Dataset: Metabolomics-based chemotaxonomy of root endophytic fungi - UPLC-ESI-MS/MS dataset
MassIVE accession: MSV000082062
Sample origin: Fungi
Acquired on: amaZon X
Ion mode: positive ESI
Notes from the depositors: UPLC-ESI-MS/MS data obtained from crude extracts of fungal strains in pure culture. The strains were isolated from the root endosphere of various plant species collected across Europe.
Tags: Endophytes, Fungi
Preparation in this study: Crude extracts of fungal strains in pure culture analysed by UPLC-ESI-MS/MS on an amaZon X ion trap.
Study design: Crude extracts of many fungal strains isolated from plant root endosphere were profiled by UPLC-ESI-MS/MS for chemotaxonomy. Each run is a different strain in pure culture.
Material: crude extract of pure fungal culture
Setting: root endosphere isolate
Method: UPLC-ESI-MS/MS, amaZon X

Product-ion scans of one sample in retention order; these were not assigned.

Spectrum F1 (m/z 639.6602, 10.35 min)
# Big peaks (above 30% of base peak)
553.1930 513.1171 375.0414
# Mid-size peaks (5-30%)
554.2336 287.0020 419.0336 514.1467 390.9803 271.0351 242.9391 315.0741 619.4467 331.0083 347.0060 620.2498 555.1857 567.2100 259.0086 300.9989 359.0218 375.9876 620.4332
# Small peaks (below 5%)
227.0343 198.9273 515.0606 287.9737 214.9543 622.3771

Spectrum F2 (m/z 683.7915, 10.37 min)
# Big peaks (above 30% of base peak)
666.6271 597.2561 557.2228
# Mid-size peaks (5-30%)
419.0401 598.2780 434.9821 664.3829 463.0621 331.0300 558.2542 663.4589 243.0746 555.4422 286.9636 315.0956 648.5649 257.0097 391.0022
# Small peaks (below 5%)
421.0160 663.9482 638.1005 282.1099 556.2240 227.0609 509.2095 665.4669 420.0653 346.9651

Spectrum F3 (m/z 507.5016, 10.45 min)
# Big peaks (above 30% of base peak)
380.9912 268.1364 421.1030
# Mid-size peaks (5-30%)
382.0913 170.9277 287.0223 487.1241 423.0304 269.1981 242.9478 258.8171 461.9720 422.0597 423.9792 198.8514 259.0309 307.9988 487.9189 154.9936 426.0367 343.9413
# Small peaks (below 5%)
221.9905 379.9595 465.0844 341.0682 491.1156 466.7732 362.1941

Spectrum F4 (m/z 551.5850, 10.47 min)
# Big peaks (above 30% of base peak)
424.9673 465.0583 286.9727 532.2437 466.0615 426.0451
# Mid-size peaks (5-30%)
199.0036 303.0323 533.2698 531.2341 534.3939 253.1306 331.0336 535.3655 466.9318 465.2306 467.1704 483.0900 540.9601 519.3030 324.3600 270.9107 214.9260 421.2095 456.4632 504.1355 271.9282 488.0218

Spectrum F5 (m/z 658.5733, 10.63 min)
# Big peaks (above 30% of base peak)
640.3559 584.2913
# Mid-size peaks (5-30%)
641.3265 585.2637 640.9858 639.4360 638.3589 531.3241
# Small peaks (below 5%)
282.0041 566.3530 610.2517

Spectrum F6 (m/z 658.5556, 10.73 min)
# Big peaks (above 30% of base peak)
641.4592 640.3667 545.3771 640.9999 546.3456 597.3046 639.3175 638.3224 310.9297
# Mid-size peaks (5-30%)
584.2413 511.2964 529.2850 477.4280 265.0311 577.1982 639.9917 528.9949 578.0541 642.4240 574.0282 625.5845 620.6157 627.6781 593.2716 623.4016 426.9953 574.9974 409.2111

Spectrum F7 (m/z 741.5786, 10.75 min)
# Big peaks (above 30% of base peak)
641.3259 463.0209 722.6072 435.0196 479.0542 721.4271
# Mid-size peaks (5-30%)
723.3026 725.3931 657.1485 601.1345 374.9697 724.2289 717.3058 483.1871 678.3979 259.0270 659.1187 703.3653 724.6918 723.5201 359.0466 396.1710 642.2070 330.9305 722.2769 724.5261 286.9841 693.7625

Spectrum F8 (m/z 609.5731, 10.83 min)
# Big peaks (above 30% of base peak)
469.1078 509.1117 550.3145 592.2764 306.0154 589.3329 590.3359 591.4259 563.1426 526.0503
# Mid-size peaks (5-30%)
551.3202 498.2777 271.0535 525.1375 522.9966 509.9600 286.9838 526.8567 564.1176 330.9103 332.8560 473.2404 375.0928 259.0737 562.3129 198.9716 591.1605 317.9905

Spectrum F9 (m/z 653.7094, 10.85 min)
# Big peaks (above 30% of base peak)
635.3624 634.2560 513.0966 553.2791 624.4310 651.3344 572.3061 633.3093 595.2094 621.3624 571.0396 390.9652 615.0883 611.2610 609.3660 392.8969 636.5543 570.0453 445.0856 631.8001 253.2404 310.9280 522.2095 553.0517 570.7808 296.7719 464.9303 649.9710

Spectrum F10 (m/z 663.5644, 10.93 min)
# Big peaks (above 30% of base peak)
481.1208 643.4389 644.4826 607.2748 551.2112 645.4489 550.3829 531.2616 549.4171
# Mid-size peaks (5-30%)
654.9905 617.1015 579.7408 523.4204 581.2817 549.1556 579.3156 661.5131 351.8969 645.1227 291.0894 495.1718 601.0400 597.5531 482.1473 640.4919 646.4920 625.3352 616.4617

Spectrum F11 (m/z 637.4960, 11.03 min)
# Big peaks (above 30% of base peak)
259.0421
# Mid-size peaks (5-30%)
260.1094 581.3362 202.9655 187.9883 582.2193 555.1948 620.4120 617.4156
# Small peaks (below 5%)
618.4924 553.1018 523.2925 619.3718 617.1626 596.9889 627.3344

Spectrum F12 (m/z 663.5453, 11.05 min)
# Big peaks (above 30% of base peak)
645.3586 644.3880 551.1058 646.4251 551.3567 607.2709 647.2827 581.0038 580.1857 579.2283 496.1194 481.0715 643.4364 628.4167 575.6250 476.0274 464.9883
# Mid-size peaks (5-30%)
301.0217 549.2537 366.9421 581.1881 221.1158 575.3286 482.3608 479.0221 582.1658 377.1780 335.0168
